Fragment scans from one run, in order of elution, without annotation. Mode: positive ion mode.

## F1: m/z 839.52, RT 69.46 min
| m/z | rel. int. |
|---|---|
| 465.494 | 100 |
| 463.480 | 86 |
| 464.530 | 57 |
| 447.518 | 56 |
| 445.515 | 51 |
| 792.654 | 41 |
| 821.906 | 35 |
| 446.512 | 31 |
| 822.579 | 29 |
| 762.610 | 25 |
| 654.606 | 18 |
| 339.996 | 15 |
| 821.151 | 15 |
| 341.999 | 12 |
| 340.958 | 9 |
| 791.776 | 5 |
| 779.814 | 5 |
| 629.692 | 4 |
| 184.084 | 4 |
| 782.910 | 4 |
| 774.601 | 3 |
| 781.987 | 3 |
| 783.842 | 3 |
| 761.583 | 3 |
| 466.103 | 3 |
| 793.938 | 2 |
| 363.391 | 2 |
| 653.462 | 2 |

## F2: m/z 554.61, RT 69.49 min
| m/z | rel. int. |
|---|---|
| 554.613 | 100 |
| 297.334 | 33 |
| 296.331 | 25 |
| 535.600 | 19 |
| 536.604 | 6 |
| 298.337 | 4 |
| 301.329 | 3 |
| 300.325 | 3 |

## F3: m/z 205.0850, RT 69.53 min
| m/z | rel. int. |
|---|---|
| 185.965 | 100 |
| 173.953 | 97 |
| 182.160 | 88 |
| 101.109 | 87 |
| 165.108 | 85 |
| 147.176 | 84 |
| 96.033 | 67 |

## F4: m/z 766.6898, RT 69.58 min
| m/z | rel. int. |
|---|---|
| 521.477 | 100 |
| 495.439 | 85 |
| 467.394 | 53 |
| 493.455 | 30 |
| 549.466 | 30 |
| 523.454 | 20 |
| 577.542 | 18 |
| 749.680 | 15 |
| 509.476 | 6 |
| 507.497 | 4 |
| 748.919 | 3 |
| 535.560 | 3 |
| 605.545 | 2 |
| 465.432 | 2 |
| 625.621 | 2 |
| 481.474 | 2 |
| 551.561 | 2 |
| 708.843 | 1 |
| 522.467 | 1 |
| 494.430 | 1 |
| 439.364 | 1 |
| 468.128 | 1 |

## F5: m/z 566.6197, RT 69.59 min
| m/z | rel. int. |
|---|---|
| 548.642 | 100 |
| 300.327 | 65 |
| 549.607 | 58 |
| 356.380 | 23 |
| 296.336 | 13 |
| 352.431 | 13 |
| 299.339 | 12 |
| 298.343 | 10 |
| 370.434 | 10 |

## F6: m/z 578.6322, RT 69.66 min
| m/z | rel. int. |
|---|---|
| 560.676 | 100 |
| 561.644 | 69 |
| 294.320 | 11 |

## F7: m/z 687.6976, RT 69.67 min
| m/z | rel. int. |
|---|---|
| 109.101 | 100 |
| 123.117 | 88 |
| 137.132 | 80 |
| 95.085 | 71 |
| 97.101 | 42 |
| 151.148 | 42 |
| 111.116 | 31 |
| 165.163 | 21 |
| 183.138 | 20 |
| 121.101 | 20 |
| 137.096 | 19 |
| 179.179 | 19 |
| 113.059 | 17 |
| 165.127 | 15 |
| 135.116 | 13 |
| 107.085 | 13 |
| 149.132 | 13 |
| 163.148 | 12 |
| 151.112 | 11 |
| 141.091 | 11 |
| 155.106 | 11 |
| 125.132 | 11 |
| 179.143 | 11 |
| 147.117 | 10 |
| 161.132 | 10 |
| 123.080 | 10 |
| 207.174 | 9 |
| 249.221 | 9 |

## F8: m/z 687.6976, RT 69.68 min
| m/z | rel. int. |
|---|---|
| 669.744 | 100 |
| 519.618 | 11 |
| 651.745 | 11 |
| 603.623 | 10 |
| 505.494 | 10 |
| 477.436 | 10 |
| 435.500 | 9 |
| 561.588 | 9 |
| 491.492 | 9 |
| 533.647 | 9 |
| 547.601 | 9 |
| 379.363 | 9 |
| 449.423 | 9 |
| 463.494 | 8 |
| 393.372 | 8 |
| 407.416 | 8 |
| 421.433 | 8 |
| 575.622 | 7 |
| 365.422 | 7 |
| 617.642 | 7 |
| 337.289 | 6 |
| 351.345 | 6 |
| 631.687 | 6 |
| 589.733 | 6 |
| 323.296 | 5 |
| 295.259 | 5 |
| 629.691 | 5 |
| 585.711 | 4 |

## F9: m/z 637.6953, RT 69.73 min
| m/z | rel. int. |
|---|---|
| 637.701 | 100 |
| 591.626 | 19 |
| 259.205 | 12 |
| 301.328 | 5 |
| 300.325 | 4 |
| 619.712 | 3 |
| 581.244 | 3 |
| 567.628 | 2 |
| 620.673 | 2 |
| 353.399 | 2 |
| 357.392 | 2 |
| 356.387 | 1 |
| 97.100 | 1 |
| 282.314 | 1 |
| 352.394 | 1 |
| 619.647 | 1 |
| 226.245 | 1 |
| 355.373 | 1 |
| 385.255 | 1 |
| 162.870 | 1 |
| 302.698 | 1 |
| 275.154 | 1 |
| 496.879 | 1 |
| 550.949 | 1 |
| 170.192 | 1 |
| 377.889 | 1 |
| 233.274 | 1 |

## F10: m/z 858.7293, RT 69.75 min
| m/z | rel. int. |
|---|---|
| 184.063 | 100 |
| 840.943 | 27 |
| 841.901 | 12 |
| 839.979 | 10 |
| 717.735 | 6 |
| 601.680 | 3 |
| 620.614 | 3 |
| 673.677 | 3 |
| 798.893 | 3 |
| 800.949 | 2 |
| 784.773 | 2 |
| 802.828 | 2 |
| 576.746 | 2 |
| 602.654 | 2 |
| 822.974 | 2 |
| 823.993 | 2 |
| 561.593 | 2 |
| 828.992 | 2 |
| 799.819 | 1 |
| 590.597 | 1 |
| 600.641 | 1 |
| 801.825 | 1 |
| 798.079 | 1 |
| 812.936 | 1 |
| 559.615 | 1 |
| 560.526 | 1 |
| 827.023 | 1 |
| 563.615 | 1 |

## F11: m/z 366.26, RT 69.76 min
| m/z | rel. int. |
|---|---|
| 366.264 | 100 |
| 197.060 | 62 |
| 149.979 | 38 |
| 92.859 | 37 |
| 91.067 | 36 |
| 320.809 | 34 |
| 177.160 | 32 |
| 229.003 | 31 |
| 246.759 | 31 |
| 200.842 | 29 |

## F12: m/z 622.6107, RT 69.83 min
| m/z | rel. int. |
|---|---|
| 282.342 | 100 |
| 604.669 | 27 |
| 370.349 | 24 |
| 605.656 | 14 |
| 591.663 | 12 |
| 323.377 | 7 |
| 300.328 | 6 |
| 283.198 | 6 |
| 267.301 | 6 |
| 324.331 | 5 |
| 298.333 | 5 |
| 398.355 | 5 |
| 592.682 | 4 |

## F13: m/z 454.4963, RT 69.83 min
| m/z | rel. int. |
|---|---|
| 300.325 | 100 |
| 454.497 | 76 |
| 282.315 | 63 |
| 284.330 | 37 |
| 216.232 | 34 |
| 283.323 | 7 |
| 410.472 | 3 |
| 268.297 | 1 |
| 97.101 | 1 |

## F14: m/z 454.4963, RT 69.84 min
| m/z | rel. int. |
|---|---|
| 300.343 | 100 |
| 282.316 | 72 |
| 216.237 | 60 |
| 284.341 | 45 |
| 283.329 | 33 |
| 410.477 | 7 |
| 399.161 | 6 |
| 436.422 | 2 |
| 437.365 | 2 |
| 244.230 | 1 |
| 398.447 | 1 |

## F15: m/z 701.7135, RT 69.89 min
| m/z | rel. int. |
|---|---|
| 109.101 | 100 |
| 123.116 | 99 |
| 137.132 | 73 |
| 113.059 | 67 |
| 95.085 | 60 |
| 151.148 | 56 |
| 97.101 | 42 |
| 111.116 | 42 |
| 155.106 | 41 |
| 137.096 | 34 |
| 683.706 | 31 |
| 165.163 | 30 |
| 179.143 | 25 |
| 151.111 | 24 |
| 123.080 | 23 |
| 121.101 | 23 |
| 141.090 | 20 |
| 169.122 | 19 |
| 127.075 | 19 |
| 179.179 | 19 |
| 149.132 | 19 |
| 193.158 | 18 |
| 125.132 | 18 |
| 197.153 | 18 |
| 163.148 | 17 |
| 183.137 | 17 |
| 135.117 | 16 |
| 177.164 | 14 |

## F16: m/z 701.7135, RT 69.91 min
| m/z | rel. int. |
|---|---|
| 683.792 | 100 |
| 665.771 | 10 |
| 365.360 | 8 |
| 449.454 | 8 |
| 643.753 | 8 |
| 407.397 | 7 |
| 281.257 | 7 |
| 505.570 | 7 |
| 393.405 | 7 |
| 645.738 | 7 |
| 421.494 | 6 |
| 379.345 | 6 |
| 477.457 | 6 |
| 323.268 | 6 |
| 309.309 | 6 |
| 533.498 | 6 |
| 295.270 | 6 |
| 337.389 | 6 |
| 351.356 | 6 |
| 655.791 | 6 |
| 631.636 | 6 |
| 561.558 | 6 |
| 491.529 | 6 |
| 575.613 | 6 |
| 519.665 | 6 |
| 267.197 | 5 |
| 603.622 | 5 |
| 463.456 | 5 |

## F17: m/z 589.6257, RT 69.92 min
| m/z | rel. int. |
|---|---|
| 571.612 | 100 |
| 151.099 | 17 |
| 463.437 | 14 |
| 505.562 | 14 |
| 435.481 | 13 |
| 449.484 | 12 |
| 379.422 | 11 |
| 421.412 | 11 |
| 193.178 | 11 |
| 351.435 | 10 |
| 337.357 | 10 |
| 407.484 | 9 |
| 348.401 | 8 |
| 309.376 | 8 |
| 165.152 | 7 |
| 295.234 | 7 |
| 491.539 | 7 |
| 533.671 | 6 |
| 123.113 | 6 |
| 137.105 | 6 |
| 572.594 | 5 |
| 267.305 | 5 |
| 445.507 | 4 |
| 361.435 | 4 |
| 553.786 | 4 |
| 487.658 | 4 |
| 207.226 | 3 |
| 277.300 | 3 |

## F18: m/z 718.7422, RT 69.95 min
| m/z | rel. int. |
|---|---|
| 701.757 | 100 |
| 700.809 | 30 |
| 683.736 | 10 |
| 577.574 | 6 |
| 662.751 | 5 |
| 682.765 | 3 |
| 686.755 | 2 |
| 184.060 | 2 |
| 665.749 | 2 |
| 699.943 | 2 |
| 532.631 | 1 |
| 450.462 | 1 |
| 644.794 | 1 |
| 434.453 | 1 |
| 660.729 | 1 |

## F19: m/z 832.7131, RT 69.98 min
| m/z | rel. int. |
|---|---|
| 184.013 | 100 |
| 814.952 | 19 |
| 815.814 | 11 |
| 561.474 | 10 |
| 706.600 | 8 |
| 535.459 | 3 |
| 813.893 | 3 |
| 575.547 | 3 |
| 547.435 | 3 |
| 705.553 | 3 |
| 797.879 | 3 |
| 796.782 | 2 |
| 594.578 | 2 |
| 533.559 | 2 |
| 573.571 | 2 |
| 647.671 | 2 |
| 185.010 | 2 |
| 773.345 | 2 |
| 776.788 | 2 |
| 560.622 | 2 |
| 563.598 | 2 |
| 691.620 | 2 |
| 355.044 | 2 |
| 800.903 | 1 |
| 580.492 | 1 |
| 576.585 | 1 |
| 509.452 | 1 |
| 774.445 | 1 |

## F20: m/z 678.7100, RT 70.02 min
| m/z | rel. int. |
|---|---|
| 661.716 | 100 |
| 660.792 | 67 |
| 323.337 | 46 |
| 354.400 | 29 |
| 643.726 | 15 |
| 356.373 | 8 |
| 565.654 | 7 |
| 642.699 | 3 |
| 625.714 | 3 |
| 324.322 | 3 |
| 622.667 | 2 |
| 594.755 | 2 |
| 338.381 | 2 |
| 352.430 | 2 |
| 632.824 | 2 |
| 646.818 | 2 |
| 620.685 | 1 |
| 618.761 | 1 |
| 604.766 | 1 |
| 340.385 | 1 |
| 644.716 | 1 |
| 564.767 | 1 |
| 339.367 | 1 |
| 423.400 | 1 |
| 408.389 | 1 |

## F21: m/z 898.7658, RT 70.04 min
| m/z | rel. int. |
|---|---|
| 551.535 | 100 |
| 467.388 | 60 |
| 881.831 | 51 |
| 722.701 | 40 |
| 465.398 | 37 |
| 711.679 | 20 |
| 880.967 | 19 |
| 483.359 | 17 |
| 600.556 | 16 |
| 721.673 | 15 |
| 439.399 | 15 |
| 523.503 | 14 |
| 601.552 | 14 |
| 437.387 | 13 |
| 864.811 | 10 |
| 579.558 | 10 |
| 756.615 | 10 |
| 740.696 | 9 |
| 627.661 | 9 |
| 549.540 | 8 |
| 599.530 | 7 |
| 495.424 | 6 |
| 550.852 | 5 |
| 739.662 | 5 |
| 694.672 | 5 |
| 693.639 | 5 |
| 696.623 | 4 |
| 880.034 | 4 |

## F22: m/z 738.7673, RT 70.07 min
| m/z | rel. int. |
|---|---|
| 720.700 | 100 |
| 721.735 | 45 |
| 703.749 | 39 |
| 675.853 | 16 |
| 631.750 | 15 |
| 682.683 | 15 |
| 685.869 | 14 |
| 680.829 | 13 |
| 439.443 | 12 |
| 673.853 | 12 |
| 378.363 | 11 |
| 650.743 | 9 |
| 589.710 | 9 |
| 683.641 | 8 |
| 702.867 | 8 |
| 169.192 | 7 |
| 655.746 | 7 |
| 234.128 | 7 |
| 694.877 | 6 |
| 665.765 | 6 |
| 361.369 | 6 |
| 706.809 | 6 |
| 613.768 | 6 |
| 467.417 | 6 |
| 729.679 | 5 |
| 163.147 | 5 |
| 415.318 | 5 |
| 681.898 | 5 |

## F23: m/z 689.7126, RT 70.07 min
| m/z | rel. int. |
|---|---|
| 109.101 | 100 |
| 123.116 | 61 |
| 149.132 | 53 |
| 97.101 | 41 |
| 95.085 | 41 |
| 151.148 | 36 |
| 137.132 | 31 |
| 125.096 | 31 |
| 111.116 | 30 |
| 121.101 | 28 |
| 671.704 | 26 |
| 125.132 | 21 |
| 191.179 | 21 |
| 107.085 | 17 |
| 135.116 | 17 |
| 165.163 | 12 |
| 163.147 | 10 |
| 115.075 | 9 |
| 177.163 | 9 |
| 167.143 | 9 |
| 139.111 | 9 |
| 633.569 | 9 |
| 127.111 | 8 |
| 653.692 | 6 |
| 99.080 | 5 |
| 113.096 | 4 |
| 97.064 | 4 |
| 155.117 | 4 |

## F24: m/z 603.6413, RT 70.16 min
| m/z | rel. int. |
|---|---|
| 585.660 | 100 |
| 463.468 | 19 |
| 547.571 | 18 |
| 505.513 | 18 |
| 421.416 | 17 |
| 519.544 | 16 |
| 477.473 | 15 |
| 533.567 | 15 |
| 407.394 | 15 |
| 379.382 | 14 |
| 165.114 | 14 |
| 586.688 | 14 |
| 393.462 | 14 |
| 449.478 | 13 |
| 351.372 | 13 |
| 491.526 | 12 |
| 151.096 | 12 |
| 365.349 | 12 |
| 585.008 | 10 |
| 265.215 | 10 |
| 337.358 | 9 |
| 323.372 | 8 |
| 309.314 | 8 |
| 193.081 | 8 |
| 179.185 | 7 |
| 281.282 | 6 |
| 529.602 | 6 |
| 207.185 | 6 |

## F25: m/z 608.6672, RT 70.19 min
| m/z | rel. int. |
|---|---|
| 591.734 | 100 |
| 370.426 | 33 |
| 590.971 | 29 |
| 576.704 | 5 |
| 590.027 | 4 |
| 153.160 | 4 |
| 139.158 | 3 |
| 552.349 | 2 |
| 167.173 | 2 |
| 155.147 | 1 |
| 195.188 | 1 |

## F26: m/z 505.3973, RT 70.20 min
| m/z | rel. int. |
|---|---|
| 487.558 | 100 |
| 151.167 | 21 |
| 486.932 | 19 |
| 488.501 | 12 |
| 235.169 | 8 |
| 253.149 | 8 |
| 137.162 | 7 |
| 459.350 | 6 |
| 445.436 | 6 |
| 365.352 | 5 |
| 393.411 | 4 |
| 259.246 | 4 |
| 153.189 | 4 |
| 447.543 | 4 |
| 351.404 | 4 |
| 379.696 | 4 |
| 478.286 | 3 |
| 378.267 | 3 |
| 309.305 | 3 |
| 252.059 | 3 |
| 249.261 | 3 |
| 221.130 | 2 |
| 406.365 | 2 |
| 255.036 | 2 |
| 449.447 | 2 |
| 443.964 | 2 |
| 141.099 | 2 |

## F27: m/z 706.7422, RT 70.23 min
| m/z | rel. int. |
|---|---|
| 671.733 | 100 |
| 689.759 | 30 |
| 688.812 | 17 |
| 653.732 | 12 |
| 622.762 | 5 |
| 632.805 | 3 |
| 167.137 | 2 |
| 382.352 | 2 |
| 184.081 | 2 |
| 613.668 | 2 |
| 672.774 | 2 |
| 687.720 | 2 |
| 549.464 | 2 |
| 674.815 | 2 |
| 191.140 | 1 |
| 436.441 | 1 |
| 646.751 | 1 |

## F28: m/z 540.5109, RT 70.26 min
| m/z | rel. int. |
|---|---|
| 494.690 | 100 |

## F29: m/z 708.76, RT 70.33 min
| m/z | rel. int. |
|---|---|
| 673.776 | 100 |
| 691.772 | 74 |
| 690.868 | 37 |
| 655.731 | 14 |
| 673.025 | 8 |
| 647.729 | 6 |
| 652.755 | 5 |
| 663.646 | 5 |
| 621.695 | 4 |
| 645.744 | 4 |
| 653.618 | 4 |
| 662.819 | 3 |
| 689.765 | 3 |
| 623.690 | 3 |
| 676.773 | 2 |
| 624.827 | 2 |
| 647.031 | 2 |
| 551.575 | 2 |
| 634.830 | 2 |
| 400.440 | 2 |
| 654.928 | 2 |
| 650.854 | 2 |
| 167.102 | 2 |
| 648.688 | 1 |
| 464.545 | 1 |
| 356.375 | 1 |
| 674.895 | 1 |
| 352.389 | 1 |

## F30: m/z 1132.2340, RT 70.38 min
| m/z | rel. int. |
|---|---|
| 580.802 | 100 |
| 552.774 | 99 |
| 581.592 | 24 |
| 553.603 | 23 |
| 534.911 | 1 |
| 562.728 | 1 |
| 296.913 | 1 |

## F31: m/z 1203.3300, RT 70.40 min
| m/z | rel. int. |
|---|---|
| 623.751 | 100 |
| 622.705 | 96 |
| 429.029 | 80 |
| 355.053 | 73 |
| 430.121 | 51 |
| 280.984 | 45 |
| 503.052 | 44 |
| 581.655 | 39 |
| 340.962 | 35 |
| 580.642 | 34 |
| 504.063 | 32 |
| 356.052 | 29 |
| 1186.214 | 18 |
| 324.941 | 13 |
| 342.064 | 13 |
| 282.012 | 13 |
| 1185.100 | 11 |
| 266.987 | 11 |
| 651.846 | 8 |
| 359.048 | 7 |
| 596.492 | 7 |
| 1170.217 | 7 |
| 636.762 | 6 |
| 650.851 | 5 |
| 415.055 | 5 |
| 415.913 | 5 |
| 369.069 | 5 |
| 637.749 | 5 |

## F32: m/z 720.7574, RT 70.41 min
| m/z | rel. int. |
|---|---|
| 703.818 | 100 |
| 702.981 | 53 |
| 685.813 | 32 |
| 184.070 | 6 |
| 325.359 | 5 |
| 451.245 | 4 |
| 667.859 | 4 |
| 353.435 | 4 |
| 409.503 | 4 |
| 283.330 | 4 |
| 423.447 | 4 |
| 269.332 | 3 |
| 684.919 | 3 |
| 381.399 | 3 |
| 437.505 | 3 |
| 311.255 | 3 |
| 297.268 | 3 |
| 493.584 | 3 |
| 465.558 | 3 |
| 479.571 | 3 |
| 660.884 | 3 |
| 686.843 | 2 |
| 255.201 | 2 |
| 549.663 | 2 |
| 535.628 | 2 |
| 241.298 | 2 |
| 563.699 | 2 |
| 619.732 | 2 |

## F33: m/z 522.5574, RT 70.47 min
| m/z | rel. int. |
|---|---|
| 522.558 | 100 |
| 254.284 | 15 |
| 268.299 | 10 |
| 282.315 | 7 |
| 296.330 | 5 |
| 504.549 | 5 |
| 95.085 | 2 |
| 298.310 | 1 |
| 492.549 | 1 |
| 97.101 | 1 |
| 109.101 | 1 |
| 270.279 | 1 |
| 270.314 | 1 |
| 123.116 | 1 |
| 240.268 | 1 |
| 198.221 | 1 |

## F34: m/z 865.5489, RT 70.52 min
| m/z | rel. int. |
|---|---|
| 491.459 | 100 |
| 473.467 | 62 |
| 339.959 | 12 |
| 848.607 | 9 |
| 847.810 | 8 |
| 847.009 | 4 |
| 389.461 | 2 |
| 375.391 | 2 |
| 333.357 | 1 |
| 508.571 | 1 |
| 223.113 | 1 |
| 417.428 | 1 |
| 474.161 | 1 |
| 809.719 | 1 |
| 305.265 | 1 |
| 277.322 | 1 |
| 846.094 | 1 |
| 361.364 | 1 |

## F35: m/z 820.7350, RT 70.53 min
| m/z | rel. int. |
|---|---|
| 549.483 | 100 |
| 521.489 | 48 |
| 575.514 | 34 |
| 547.575 | 23 |
| 803.784 | 18 |
| 577.528 | 4 |
| 603.571 | 3 |
| 523.483 | 3 |
| 550.225 | 2 |
| 803.153 | 2 |
| 535.483 | 2 |
| 563.541 | 1 |
| 522.204 | 1 |

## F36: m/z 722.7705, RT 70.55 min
| m/z | rel. int. |
|---|---|
| 705.735 | 100 |
| 687.755 | 53 |
| 704.738 | 25 |
| 669.735 | 17 |
| 647.714 | 10 |
| 659.713 | 3 |
| 686.945 | 3 |
| 646.919 | 3 |
| 706.514 | 3 |
| 643.757 | 2 |
| 667.807 | 2 |
| 165.217 | 1 |
| 625.790 | 1 |
| 325.318 | 1 |
| 661.690 | 1 |
| 662.714 | 1 |
| 591.651 | 1 |
| 666.812 | 1 |
| 663.741 | 1 |
| 340.301 | 1 |
| 179.161 | 1 |
| 193.247 | 1 |
| 381.348 | 1 |
| 465.457 | 1 |

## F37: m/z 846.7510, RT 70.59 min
| m/z | rel. int. |
|---|---|
| 575.525 | 100 |
| 547.502 | 59 |
| 829.767 | 31 |
| 549.483 | 11 |
| 601.540 | 9 |
| 573.597 | 7 |
| 603.538 | 4 |
| 811.755 | 3 |
| 576.198 | 2 |
| 577.497 | 2 |
| 548.181 | 1 |
| 519.508 | 1 |

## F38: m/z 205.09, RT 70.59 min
| m/z | rel. int. |
|---|---|
| 135.117 | 100 |
| 149.132 | 96 |
| 164.999 | 85 |
| 149.059 | 65 |
| 152.169 | 60 |
| 155.112 | 57 |

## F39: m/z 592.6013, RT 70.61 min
| m/z | rel. int. |
|---|---|
| 326.355 | 100 |
| 298.332 | 84 |
| 354.394 | 83 |
| 270.333 | 41 |
| 310.353 | 16 |
| 382.414 | 15 |
| 336.404 | 11 |
| 308.378 | 8 |
| 338.392 | 8 |
| 282.354 | 7 |
| 364.435 | 5 |
| 574.669 | 3 |
| 309.383 | 3 |

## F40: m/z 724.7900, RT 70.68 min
| m/z | rel. int. |
|---|---|
| 706.785 | 100 |
| 689.722 | 24 |
| 688.755 | 13 |
| 707.743 | 10 |
| 364.236 | 6 |
| 705.936 | 5 |
| 669.603 | 4 |
| 671.812 | 2 |
| 361.319 | 2 |
| 437.390 | 1 |
| 563.661 | 1 |
| 479.563 | 1 |
| 353.421 | 1 |
| 395.206 | 1 |
| 311.315 | 1 |

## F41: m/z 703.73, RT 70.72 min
| m/z | rel. int. |
|---|---|
| 685.738 | 100 |
| 667.761 | 15 |
| 645.752 | 12 |
| 661.737 | 10 |
| 184.041 | 8 |
| 686.776 | 7 |
| 653.870 | 5 |
| 643.725 | 5 |
| 671.713 | 4 |
| 627.730 | 3 |
| 619.741 | 3 |
| 647.828 | 2 |
| 603.670 | 2 |
| 629.710 | 2 |
| 675.894 | 2 |
| 644.693 | 2 |
| 339.400 | 2 |
| 205.150 | 2 |
| 625.817 | 1 |
| 391.422 | 1 |
| 535.691 | 1 |
| 451.544 | 1 |
| 646.763 | 1 |
| 659.785 | 1 |
| 605.778 | 1 |
| 191.187 | 1 |
| 642.773 | 1 |
| 521.603 | 1 |

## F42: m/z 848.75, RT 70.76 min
| m/z | rel. int. |
|---|---|
| 831.855 | 100 |
| 577.578 | 92 |
| 576.586 | 73 |
| 575.566 | 60 |
| 549.559 | 60 |
| 548.564 | 45 |
| 551.542 | 38 |
| 550.570 | 38 |
| 574.570 | 33 |
| 603.588 | 32 |
| 602.579 | 21 |
| 813.919 | 18 |
| 579.579 | 17 |
| 831.119 | 15 |
| 547.544 | 13 |
| 578.587 | 12 |
| 573.614 | 9 |
| 605.600 | 7 |
| 601.607 | 5 |
| 604.567 | 4 |
| 519.373 | 4 |
| 521.515 | 4 |
| 522.530 | 4 |
| 520.484 | 4 |
| 524.608 | 3 |
| 523.574 | 3 |
| 525.634 | 3 |
| 591.631 | 2 |

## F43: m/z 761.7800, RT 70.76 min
| m/z | rel. int. |
|---|---|
| 184.073 | 100 |
| 185.076 | 13 |
| 761.790 | 5 |
| 743.780 | 2 |
| 124.999 | 1 |

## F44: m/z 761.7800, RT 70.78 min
| m/z | rel. int. |
|---|---|
| 743.810 | 100 |
| 184.034 | 54 |
| 744.793 | 53 |
| 725.828 | 21 |
| 726.865 | 14 |
| 705.704 | 10 |
| 701.853 | 8 |
| 185.119 | 8 |
| 727.892 | 7 |
| 742.866 | 6 |
| 729.887 | 6 |
| 703.798 | 5 |
| 620.643 | 5 |
| 687.648 | 4 |
| 715.800 | 4 |
| 477.549 | 4 |
| 707.938 | 3 |
| 700.850 | 3 |
| 704.926 | 3 |
| 606.794 | 3 |
| 685.778 | 3 |
| 689.835 | 3 |
| 731.915 | 3 |
| 717.870 | 3 |
| 719.826 | 3 |
| 379.362 | 2 |
| 283.265 | 2 |
| 257.172 | 2 |

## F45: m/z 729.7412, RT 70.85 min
| m/z | rel. int. |
|---|---|
| 711.731 | 100 |
| 693.756 | 11 |
| 435.392 | 9 |
| 421.397 | 8 |
| 519.507 | 8 |
| 645.652 | 8 |
| 477.432 | 8 |
| 547.565 | 8 |
| 561.510 | 8 |
| 463.444 | 8 |
| 393.340 | 8 |
| 603.586 | 8 |
| 491.480 | 8 |
| 505.480 | 7 |
| 589.596 | 7 |
| 575.531 | 7 |
| 533.479 | 7 |
| 617.614 | 6 |
| 365.313 | 6 |
| 407.363 | 6 |
| 631.627 | 6 |
| 351.299 | 6 |
| 379.316 | 6 |
| 449.400 | 6 |
| 659.709 | 5 |
| 671.748 | 5 |
| 673.702 | 5 |
| 323.321 | 5 |

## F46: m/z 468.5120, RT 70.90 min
| m/z | rel. int. |
|---|---|
| 356.388 | 100 |
| 468.512 | 76 |
| 338.377 | 70 |
| 340.393 | 32 |
| 412.451 | 11 |
| 282.315 | 6 |
| 339.385 | 5 |
| 424.487 | 4 |
| 272.295 | 2 |
| 324.363 | 2 |
| 254.283 | 1 |
| 100.112 | 1 |
| 394.440 | 1 |

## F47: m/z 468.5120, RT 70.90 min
| m/z | rel. int. |
|---|---|
| 356.385 | 100 |
| 338.396 | 84 |
| 339.367 | 41 |
| 340.392 | 36 |
| 412.476 | 14 |
| 424.523 | 7 |
| 357.053 | 4 |
| 282.315 | 3 |
| 394.460 | 2 |
| 324.375 | 1 |
| 310.326 | 1 |
| 254.258 | 1 |
| 268.311 | 1 |

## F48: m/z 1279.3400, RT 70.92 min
| m/z | rel. int. |
|---|---|
| 429.055 | 100 |
| 355.064 | 94 |
| 430.056 | 72 |
| 356.100 | 57 |
| 357.011 | 57 |
| 504.175 | 54 |
| 431.054 | 53 |
| 281.064 | 46 |
| 341.083 | 42 |
| 503.180 | 37 |
| 505.198 | 37 |
| 343.092 | 25 |
| 432.050 | 21 |
| 358.118 | 21 |
| 282.144 | 21 |
| 326.956 | 19 |
| 283.071 | 15 |
| 342.127 | 14 |
| 1262.305 | 13 |
| 1244.879 | 13 |
| 324.969 | 13 |
| 506.225 | 13 |
| 267.150 | 12 |
| 1261.227 | 11 |
| 1246.121 | 9 |
| 326.016 | 9 |
| 415.165 | 8 |
| 295.155 | 7 |

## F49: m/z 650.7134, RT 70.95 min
| m/z | rel. int. |
|---|---|
| 633.628 | 100 |
| 310.383 | 15 |
| 356.436 | 6 |
| 300.329 | 5 |
| 323.355 | 5 |
| 370.382 | 5 |
| 398.383 | 4 |
| 295.312 | 4 |
| 368.450 | 3 |
| 632.102 | 3 |
| 153.156 | 3 |
| 139.174 | 2 |
| 328.406 | 2 |
| 169.175 | 2 |
| 127.143 | 1 |
| 181.161 | 1 |
| 620.800 | 1 |
| 352.431 | 1 |
| 326.400 | 1 |
| 354.281 | 1 |

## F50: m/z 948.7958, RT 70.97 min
| m/z | rel. int. |
|---|---|
| 603.607 | 100 |
| 931.856 | 91 |
| 627.588 | 49 |
| 649.591 | 33 |
| 601.636 | 27 |
| 625.618 | 15 |
| 629.616 | 14 |
| 675.617 | 9 |
| 913.851 | 8 |
| 599.585 | 7 |
| 651.615 | 5 |
| 311.274 | 5 |
| 339.333 | 5 |
| 677.588 | 4 |
| 313.287 | 4 |
| 623.578 | 3 |
| 621.608 | 3 |
| 293.237 | 2 |
| 575.653 | 2 |
| 932.530 | 2 |
| 287.276 | 2 |
| 269.260 | 2 |
| 653.659 | 1 |
| 285.235 | 1 |
| 367.306 | 1 |
| 597.547 | 1 |
| 631.715 | 1 |

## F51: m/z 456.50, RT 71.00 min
| m/z | rel. int. |
|---|---|
| 301.329 | 100 |
| 302.332 | 85 |
| 300.325 | 27 |
| 456.496 | 6 |
| 311.350 | 3 |
| 340.383 | 3 |
| 312.353 | 3 |
| 368.414 | 2 |
| 400.441 | 2 |
| 373.168 | 1 |
| 452.182 | 1 |
| 394.032 | 1 |
| 96.920 | 1 |

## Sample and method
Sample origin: Homo sapiens
Mass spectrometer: LTQ Orbitrap Velos
Extract: MPLEx chloroform phase (lipids)
Method: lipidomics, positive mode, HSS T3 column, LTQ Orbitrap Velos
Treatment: mock infection
Time: 12 h
Material: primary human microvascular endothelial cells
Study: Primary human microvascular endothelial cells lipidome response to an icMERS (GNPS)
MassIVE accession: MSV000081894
